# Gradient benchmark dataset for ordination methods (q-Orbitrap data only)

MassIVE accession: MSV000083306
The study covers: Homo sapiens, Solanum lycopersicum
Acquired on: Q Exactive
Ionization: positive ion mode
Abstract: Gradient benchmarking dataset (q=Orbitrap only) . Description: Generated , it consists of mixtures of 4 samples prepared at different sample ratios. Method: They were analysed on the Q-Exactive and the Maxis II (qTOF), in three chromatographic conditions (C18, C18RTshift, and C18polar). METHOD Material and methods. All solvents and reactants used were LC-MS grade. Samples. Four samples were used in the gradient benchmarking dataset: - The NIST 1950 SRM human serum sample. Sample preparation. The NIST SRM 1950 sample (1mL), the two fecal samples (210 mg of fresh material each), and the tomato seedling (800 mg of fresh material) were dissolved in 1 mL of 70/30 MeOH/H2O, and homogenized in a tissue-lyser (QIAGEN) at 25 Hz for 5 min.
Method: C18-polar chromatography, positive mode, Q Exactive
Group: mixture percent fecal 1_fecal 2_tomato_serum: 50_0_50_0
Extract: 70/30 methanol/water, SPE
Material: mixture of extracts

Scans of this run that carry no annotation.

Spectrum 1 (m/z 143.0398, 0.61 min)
over 20%: 97.008 120.024 128.951. up to 20%: 70.013 78.997 79.018 84.960 88.023 88.969 101.950 102.013 102.022 118.968.

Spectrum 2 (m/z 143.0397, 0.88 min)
over 20%: 79.018 88.023 97.008 120.024. up to 20%: 70.013 78.997 84.960 102.013.

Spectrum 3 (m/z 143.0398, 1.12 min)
over 20%: 79.018 97.008 120.024. up to 20%: 70.013 78.997 84.960 88.023 102.013.

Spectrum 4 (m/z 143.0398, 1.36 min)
over 20%: 79.018 97.008 120.024. up to 20%: 70.013 78.997 84.960 88.023 102.013.

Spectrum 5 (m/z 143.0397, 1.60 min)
over 20%: 79.018 88.023 97.008 120.024. up to 20%: 70.013 78.997 84.960 102.013.

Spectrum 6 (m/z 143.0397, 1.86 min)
over 20%: 79.018 88.023 97.008 120.024. up to 20%: 70.013 78.997 84.960 102.013.

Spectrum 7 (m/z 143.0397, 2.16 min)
over 20%: 79.018 88.023 97.008 120.024. up to 20%: 70.013 78.997 84.960.

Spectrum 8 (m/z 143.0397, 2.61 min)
over 20%: 70.013 79.018 88.023 97.008 120.024. up to 20%: 78.997 84.960 102.013.

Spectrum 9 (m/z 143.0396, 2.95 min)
over 20%: 79.018 88.023 120.024. up to 20%: 70.013 78.997 84.960 97.008.

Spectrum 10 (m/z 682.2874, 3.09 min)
over 20%: 145.029 147.044 177.055 207.065 221.081. up to 20%: 107.990 119.049 149.116 161.907 175.039 179.070 206.059 236.217 290.212 682.287.

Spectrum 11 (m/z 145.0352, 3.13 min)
over 20%: 121.966 122.019. up to 20%: 84.960 97.008 103.956.

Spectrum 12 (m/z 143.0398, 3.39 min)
over 20%: 79.018 88.023 120.024. up to 20%: 70.013 78.997 84.960 97.008.

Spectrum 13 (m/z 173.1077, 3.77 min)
over 20%: 122.019 150.014 173.108. up to 20%: 71.930 72.937 89.940 99.003 107.951 108.951 125.961 126.961 130.967 131.968 132.004 146.097 148.977 149.941 149.979.

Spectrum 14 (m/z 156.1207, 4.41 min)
over 20%: 105.073 133.104. up to 20%: 72.938 73.938 74.938 77.042 87.063 90.948 93.037 96.053 113.964 114.966 115.964 132.977.

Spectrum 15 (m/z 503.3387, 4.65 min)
over 20%: 255.186 503.337. up to 20%: 241.170 256.193 378.256 379.265.

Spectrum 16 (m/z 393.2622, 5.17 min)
over 20%: 393.261. up to 20%: 71.062 145.180 218.182 333.241.

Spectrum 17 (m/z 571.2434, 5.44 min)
over 20%: 98.975 112.991 116.986 131.002 149.013 158.997 177.007 289.148 293.055 307.159 525.238. up to 20%: 143.002 161.012 173.012 199.028 275.044 311.065 349.166.

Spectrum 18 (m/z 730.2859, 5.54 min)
over 20%: 333.152. up to 20%: 144.959 184.073 332.144 376.170 406.181.

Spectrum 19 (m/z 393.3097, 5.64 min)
over 20%: 376.260. up to 20%: 126.055 209.129 290.245 292.202 293.186 302.186 335.304 393.309.

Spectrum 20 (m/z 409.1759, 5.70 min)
over 20%: 409.175. up to 20%: 70.098 81.070 84.081 129.102 132.153 149.096 175.113 189.127 213.165.

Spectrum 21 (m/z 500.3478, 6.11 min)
over 20%: 337.272 500.348. up to 20%: 182.820 183.782 195.003 258.922 359.181 396.753 408.037.

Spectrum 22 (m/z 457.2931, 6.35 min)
over 20%: 457.287. up to 20%: 89.965 95.086 165.091 360.397.

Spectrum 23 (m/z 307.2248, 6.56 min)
over 20%: 307.225. up to 20%: 72.938 79.055 81.016 81.070 91.054 92.058 93.070 95.086 213.240 220.905 221.215 255.882.

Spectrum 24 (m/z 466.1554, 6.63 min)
over 20%: 302.024 356.107 370.087 372.102 381.138 425.131 443.139. up to 20%: 249.957 288.008 327.033 338.095 340.113 356.070 358.087 366.114 372.058 379.123 399.149.

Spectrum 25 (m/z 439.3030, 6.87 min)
over 20%: 439.303. up to 20%: 95.085 121.051 191.179 232.902 277.204 281.191 342.200 396.447.

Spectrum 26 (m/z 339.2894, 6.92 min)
over 20%: 79.054 81.070 83.086 91.054 93.070 95.086 107.086 109.101 121.101 135.117. up to 20%: 97.101 99.081 111.081 119.085 123.117 133.101 147.117 149.133.

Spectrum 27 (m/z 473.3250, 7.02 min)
over 20%: 81.070 473.324. up to 20%: 93.070 95.085 105.070 107.086 109.101 121.101 123.117 133.101 135.116 137.096 147.117 149.133 151.075 165.091 177.092 196.060.

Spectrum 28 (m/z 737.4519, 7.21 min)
over 20%: 98.975 116.986 134.997 177.008 305.179 307.158 347.190 365.200 411.206. up to 20%: 153.007 158.997 159.806 193.859 265.148 321.173 323.189 325.170 621.659.

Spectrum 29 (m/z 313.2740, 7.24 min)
over 20%: 95.086 313.272. up to 20%: 70.054 71.086 74.995 81.070 83.086 84.960 85.101 109.101 123.117 239.238 257.246.

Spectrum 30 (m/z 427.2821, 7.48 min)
over 20%: 427.286. up to 20%: 81.070 93.070 95.086 119.086 121.101 145.102 149.096 165.091 185.014 189.957 266.961 315.232 381.276 409.274.

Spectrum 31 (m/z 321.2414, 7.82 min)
over 20%: 321.240. up to 20%: 73.896 73.900 79.054 81.070 83.086 93.070 95.086 105.070 107.086 109.101 119.086 121.102 133.102 135.117 147.118 275.201.

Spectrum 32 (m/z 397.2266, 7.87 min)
over 20%: 293.179 351.221 397.227. up to 20%: 98.975 115.007 116.986 133.017 295.195 311.190 369.232.

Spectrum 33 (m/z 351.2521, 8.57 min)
over 20%: 79.054 81.070 93.070 95.086 351.251. up to 20%: 83.086 91.054 95.049 97.065 105.070 107.086 109.101 119.086 121.101 133.101 135.117 147.117 149.133.

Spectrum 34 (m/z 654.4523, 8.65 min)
over 20%: 336.175. up to 20%: 72.937 90.948 113.976 129.971 151.977 251.073 252.081 265.089 266.096 269.084 283.100 334.159 337.182 339.221 354.187 355.193 541.319.

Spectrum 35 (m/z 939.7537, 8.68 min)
over 20%: 321.210 339.221 357.231 639.487. up to 20%: 375.241.

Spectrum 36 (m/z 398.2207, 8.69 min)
over 20%: 116.984 131.000 143.000 145.016 157.016 170.995 173.011 174.990 185.011 189.006 199.026 203.021 215.058 271.084 289.095 299.115 339.184 373.189.

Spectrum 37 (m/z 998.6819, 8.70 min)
over 20%: 231.098 343.223 345.237 698.416. up to 20%: 104.993 333.126 365.920 411.886 471.180 609.678 850.401 863.032.

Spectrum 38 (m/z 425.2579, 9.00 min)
over 20%: 321.210 379.253 425.261. up to 20%: 98.976 115.007 116.986 133.017 323.226 339.221.

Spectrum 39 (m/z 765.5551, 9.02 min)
over 20%: 321.210 379.252 425.258. up to 20%: 98.975 116.986 323.226 339.221.

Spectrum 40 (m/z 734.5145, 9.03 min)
over 20%: 360.212 396.233. up to 20%: 71.930 72.938 90.948 116.964 128.964 132.959 142.980 151.977 155.986 292.186 337.183 364.205 378.222.

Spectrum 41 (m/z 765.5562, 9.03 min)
over 20%: 321.210 379.253 425.258. up to 20%: 98.975 323.226 339.220.

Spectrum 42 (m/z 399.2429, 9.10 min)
over 20%: 98.976 116.986 277.184 295.195 399.243. up to 20%: 84.959 102.972 119.895 133.018 134.996 137.060 144.982 161.012 162.992 163.076 177.091 225.049 313.206.

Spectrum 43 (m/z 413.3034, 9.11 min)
over 20%: 413.307. up to 20%: 109.101 115.878 151.076 191.107 205.123 240.231 399.760.

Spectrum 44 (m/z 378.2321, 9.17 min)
over 20%: 337.205 355.216. up to 20%: 373.227 378.231.

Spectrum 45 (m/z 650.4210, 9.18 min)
over 20%: 273.080 285.079 295.100 309.114 332.145 334.159 350.154 352.172 353.178 370.191 371.189 494.269 650.419. up to 20%: 72.938 90.948 313.110 348.139 351.163.

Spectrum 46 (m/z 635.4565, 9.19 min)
over 20%: 337.205 355.216 635.457. up to 20%: 373.227 378.232.

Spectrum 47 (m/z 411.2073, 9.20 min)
over 20%: 295.099 343.223 350.154 370.181 388.190. up to 20%: 71.930 72.937 89.940 90.948 95.085 116.964 128.963 198.034 273.079 285.079 309.114 313.109 411.205.

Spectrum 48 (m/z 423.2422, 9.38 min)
over 20%: 98.975 116.986 377.237. up to 20%: 84.960 134.997 335.226 359.226 363.221.

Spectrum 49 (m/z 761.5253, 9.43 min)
over 20%: 98.976 116.986 184.074 335.226 377.237 423.241. up to 20%: 84.960 86.096 134.996 359.227.

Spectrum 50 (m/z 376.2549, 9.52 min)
over 20%: 376.255. up to 20%: 81.071 264.726 335.253.

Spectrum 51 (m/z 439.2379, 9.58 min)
over 20%: 319.195 337.206. up to 20%: 360.221 393.233.

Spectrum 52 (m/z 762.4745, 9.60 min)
over 20%: 334.159 335.167. up to 20%: 331.135 333.151 337.275 378.186.

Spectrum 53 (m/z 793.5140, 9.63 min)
over 20%: 319.195 337.205 393.232. up to 20%: 360.220 439.238.

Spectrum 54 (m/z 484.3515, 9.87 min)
over 20%: 484.351. up to 20%: 72.017 104.034 157.035 311.190 319.262 321.275 329.200 453.433 461.258.

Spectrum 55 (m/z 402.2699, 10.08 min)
over 20%: 402.270. up to 20%: 125.022 250.227.

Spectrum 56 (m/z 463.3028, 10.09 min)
over 20%: 403.282 463.303. up to 20%: 165.091 202.987 327.088 357.210 361.269 399.222.

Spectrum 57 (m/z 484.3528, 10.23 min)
over 20%: 321.277 484.352. up to 20%: 186.065 306.141.

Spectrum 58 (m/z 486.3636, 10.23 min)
over 20%: 486.364. up to 20%: 118.035 132.025 186.934 190.107 321.277 413.718 422.113 470.309.

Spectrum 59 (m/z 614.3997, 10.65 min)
over 20%: 334.159. up to 20%: 72.937 90.948 113.976 131.987 151.977 165.971 183.982 227.053 255.067 275.073 277.089 278.097 289.089 291.104 295.099 332.143 375.185.

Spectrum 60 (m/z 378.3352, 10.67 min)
over 20%: 125.021 174.990 189.006 225.042 337.167 378.333. up to 20%: 131.000 140.984 143.000 155.000 157.016 169.016 170.995 185.011 201.006 203.021 239.058 335.150.

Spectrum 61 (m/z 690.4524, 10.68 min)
over 20%: 334.161 335.167 336.175 410.212. up to 20%: 72.937 90.948 113.976 151.977 238.065 252.081 255.067 256.077 269.083 270.092 333.151 337.183 354.189 355.193.

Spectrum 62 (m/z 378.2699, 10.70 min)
over 20%: 337.167 378.270. up to 20%: 125.021 131.000 140.984 143.000 155.000 157.016 167.037 169.016 174.990 185.011 189.006 201.006 203.021 225.042 239.058 335.153.

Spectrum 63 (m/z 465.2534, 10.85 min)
over 20%: 116.986 359.226 377.236 401.237. up to 20%: 84.960 98.975 134.997 335.227 400.253 419.246.

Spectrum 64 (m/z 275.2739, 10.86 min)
over 20%: 79.055 81.070 93.070 95.086 121.101 135.117 275.276. up to 20%: 83.086 88.076 95.049 97.101 107.085 109.101 123.117 149.133 257.267.

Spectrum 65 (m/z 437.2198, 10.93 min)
over 20%: 116.984 131.000 140.984 143.000 153.021 155.000 157.016 169.016 171.031 172.974 181.052 183.031 185.011 187.026 190.985 195.031 199.026 283.048.

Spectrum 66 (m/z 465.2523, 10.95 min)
over 20%: 98.975 116.986 359.226 401.236. up to 20%: 84.960 134.996 363.222 377.237 419.247.

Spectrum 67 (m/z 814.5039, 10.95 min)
over 20%: 332.180 374.190 375.198 417.208 435.220. up to 20%: 72.937 81.034 90.948 116.963 130.979 142.979 144.958 165.971 278.096 356.179 434.213 494.231 610.441.

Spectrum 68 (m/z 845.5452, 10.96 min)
over 20%: 98.975 116.986 359.226 377.236 401.236 419.247. up to 20%: 84.960 134.997.

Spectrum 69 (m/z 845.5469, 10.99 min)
over 20%: 98.975 116.986 134.997 359.226 377.236 401.237 419.247. up to 20%: 153.006 177.006 335.225 357.210 401.286 465.259.

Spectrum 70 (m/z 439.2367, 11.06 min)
over 20%: 333.210 351.221 369.230. up to 20%: 84.960 98.975 116.986 134.996 177.007 205.002 337.204 374.237 375.220 393.233 439.241.

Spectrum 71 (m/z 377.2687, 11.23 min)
over 20%: 79.054 81.070 83.049 91.054 93.070 95.086 107.086 109.101 119.086 121.101 123.117 133.101 135.117 147.117 317.247 335.258 359.258 377.266.

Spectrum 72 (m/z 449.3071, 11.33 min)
over 20%: 98.984 155.010 183.042 381.297. up to 20%: 81.070 90.977.

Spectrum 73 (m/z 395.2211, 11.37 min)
over 20%: 116.972 116.985 131.000 143.000 145.016 158.995 173.011 174.990 177.006 189.006 203.022 313.167 331.178 349.189. up to 20%: 170.995 185.011 187.027 367.198.

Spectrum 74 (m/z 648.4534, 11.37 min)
over 20%: 71.930 72.937 73.945 90.948 108.958 113.976 128.963 129.971 131.987 133.966 142.008 147.982 151.977 185.997 201.993 310.159 329.178 342.149.
